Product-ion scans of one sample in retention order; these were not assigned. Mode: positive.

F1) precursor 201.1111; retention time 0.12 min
101.1380:3 111.1150:32 129.0586:100 147.1066:6 168.9959:17 173.0409:5 183.0903:99

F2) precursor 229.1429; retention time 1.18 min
111.0967:7 129.1029:41 141.1651:4 147.0950:46 193.1010:12 197.0915:3 211.1669:100

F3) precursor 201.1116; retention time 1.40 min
111.0867:32 129.0821:95 147.0688:7 155.0028:3 168.9886:16 173.0027:3 183.0882:100

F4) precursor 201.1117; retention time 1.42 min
101.0975:4 111.1288:31 129.0740:93 147.0974:7 155.0118:7 157.0241:3 169.0276:18 173.0390:4 183.1362:100

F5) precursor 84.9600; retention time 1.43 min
54.9797:100 59.0411:31 71.0304:24

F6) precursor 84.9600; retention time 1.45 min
57.0379:100 67.0985:21 75.0496:6

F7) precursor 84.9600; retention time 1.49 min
55.1729:8 56.2167:16 57.1304:100 58.9684:25 67.2219:25

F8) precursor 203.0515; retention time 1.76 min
81.0778:8 83.0517:17 113.1151:6 143.0407:100 157.1798:7 185.0256:21

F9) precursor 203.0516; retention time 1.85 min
82.9880:10 104.9394:4 113.1276:11 143.0387:100 171.1319:3 185.0643:51 188.0277:8

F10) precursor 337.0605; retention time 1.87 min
132.0390:8 138.0731:7 146.0187:5 160.0748:4 175.0782:23 178.0390:4 203.0731:100 204.0065:71 217.0545:63 221.0639:11 233.0703:20 247.0938:90 275.0977:6 279.1136:64 291.1212:14 293.1290:10

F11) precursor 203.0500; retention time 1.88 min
143.0238:100 157.1221:18 158.1395:6 161.1696:9 175.1751:4 185.0796:58 188.1856:7

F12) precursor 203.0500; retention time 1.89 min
83.1092:9 88.0992:72 116.0812:97 120.1137:3 132.1074:6 133.1253:35 140.1257:10 141.1599:10 142.8930:76 146.1345:9 158.1617:100 159.1830:22 160.2009:6 172.1555:29 175.1111:10 185.1389:48 187.9987:6

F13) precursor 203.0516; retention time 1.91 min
70.0519:13 113.1074:3 115.1554:15 116.0890:49 133.1342:25 143.0908:14 158.1259:68 172.0871:100 175.0576:5 185.1366:23 186.2222:3

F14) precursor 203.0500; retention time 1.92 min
100.1292:7 115.1141:24 116.0938:49 126.0857:6 133.0241:39 143.0141:15 158.1439:63 172.0779:100 185.1013:10

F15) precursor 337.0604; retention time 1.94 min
132.0395:8 138.0687:6 146.0883:4 160.0873:4 175.0571:21 178.0349:4 203.0928:100 204.0430:70 217.0634:62 221.0694:11 233.1138:18 235.0337:3 247.0977:85 275.1184:5 279.1263:59 291.1039:12 293.1582:10

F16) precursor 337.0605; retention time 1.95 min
132.0225:9 138.0821:9 146.0341:4 175.0481:21 178.0061:4 203.1186:100 204.0157:73 217.0664:65 221.0980:12 233.0761:21 235.0939:3 247.1157:92 275.1242:7 279.1547:59 291.0696:12 293.1424:13

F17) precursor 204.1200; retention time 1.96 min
60.1249:15 85.0809:100 144.1373:6 145.0793:82

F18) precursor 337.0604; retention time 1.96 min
132.0205:8 138.0699:8 146.0096:5 160.1003:4 175.0819:23 178.1139:4 203.1044:100 204.0522:75 213.0951:3 217.0678:63 221.0869:12 233.0845:20 247.1378:91 248.1022:3 275.1425:7 277.0992:3 278.1448:3 279.1429:59 291.1180:17 293.1469:11 319.1001:3

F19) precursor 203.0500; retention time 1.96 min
114.1437:4 115.1196:19 129.0946:3 132.1564:9 133.1288:27 143.0774:46 144.1710:5 159.0646:3 160.1320:7 172.1284:100 185.1201:35 186.1199:11

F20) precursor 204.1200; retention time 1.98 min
60.1253:15 85.0707:100 144.1873:7 145.0998:79

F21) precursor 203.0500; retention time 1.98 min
84.9958:8 88.0542:31 96.1276:4 100.0700:65 113.0660:8 116.1451:84 125.1117:10 130.1323:7 143.0731:85 146.1783:3 158.1355:83 159.2016:13 172.0719:100 185.0887:61 186.1909:20

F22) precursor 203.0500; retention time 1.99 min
83.0849:6 85.0647:4 130.1535:4 143.1212:92 144.1896:4 146.0825:7 159.1300:12 167.1059:3 171.0984:4 172.1906:100 185.1570:65 186.1886:12

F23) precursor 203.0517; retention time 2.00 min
82.9886:12 115.1367:23 116.1355:25 125.1411:15 133.1283:36 143.0565:80 146.0131:4 158.1975:59 172.1028:100 185.1060:72 188.1602:4

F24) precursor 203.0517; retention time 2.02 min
81.0055:4 116.1487:40 132.1168:6 133.1662:28 143.1274:100 158.1674:42 161.1614:9 172.1144:47 175.1534:9 185.0710:88 186.2011:10

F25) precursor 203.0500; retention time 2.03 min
70.0891:6 83.0385:4 116.1274:33 120.0758:4 125.0621:23 134.0253:4 140.1358:6 143.1176:76 144.1280:12 150.0763:5 154.1245:8 158.1212:76 159.0888:24 172.2080:100 185.2139:45

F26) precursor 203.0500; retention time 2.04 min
83.0008:7 88.0922:38 100.0306:60 113.1432:22 116.8536:4 126.1312:5 132.1016:11 133.1725:30 133.8880:7 143.0687:55 147.1212:6 156.1966:3 158.1824:43 160.0100:6 161.2041:8 172.1375:100 175.1075:12 185.0816:89 186.1259:17

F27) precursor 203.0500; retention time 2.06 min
81.0045:5 83.0872:4 116.1536:41 126.1130:15 129.1330:7 130.1135:4 133.1004:18 143.1781:56 158.1997:100 158.8055:10 175.1116:6 185.1785:60

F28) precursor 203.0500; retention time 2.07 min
80.9826:4 113.0706:10 133.0862:32 134.1271:4 143.0475:83 158.0996:73 161.1570:3 167.1486:5 172.1407:100 175.2103:12 184.1792:7 185.1739:62 185.9570:12

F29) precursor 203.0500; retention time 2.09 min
72.0605:6 80.9583:4 113.1069:19 116.0929:49 125.0618:20 126.1641:14 131.0171:7 133.1606:34 143.0804:70 156.9752:4 158.1938:86 159.1313:10 172.1331:84 175.2228:18 185.0667:100 186.1356:31

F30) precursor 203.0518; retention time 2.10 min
83.0792:5 88.1172:19 113.0628:4 115.1556:9 116.1022:58 130.0692:10 143.0140:88 146.0933:5 157.0547:6 158.0989:93 159.1963:7 161.1215:7 166.9689:8 172.0824:100 175.0067:4 185.1534:68 186.1246:7

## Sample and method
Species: Homo sapiens
Acquired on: LTQ Orbitrap Velos (Thermo Scientific)
Preparation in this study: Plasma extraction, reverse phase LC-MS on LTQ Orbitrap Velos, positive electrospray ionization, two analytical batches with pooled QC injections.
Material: maternal plasma
Dataset: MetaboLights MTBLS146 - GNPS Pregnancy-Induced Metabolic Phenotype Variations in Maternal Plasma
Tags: Homo sapiens
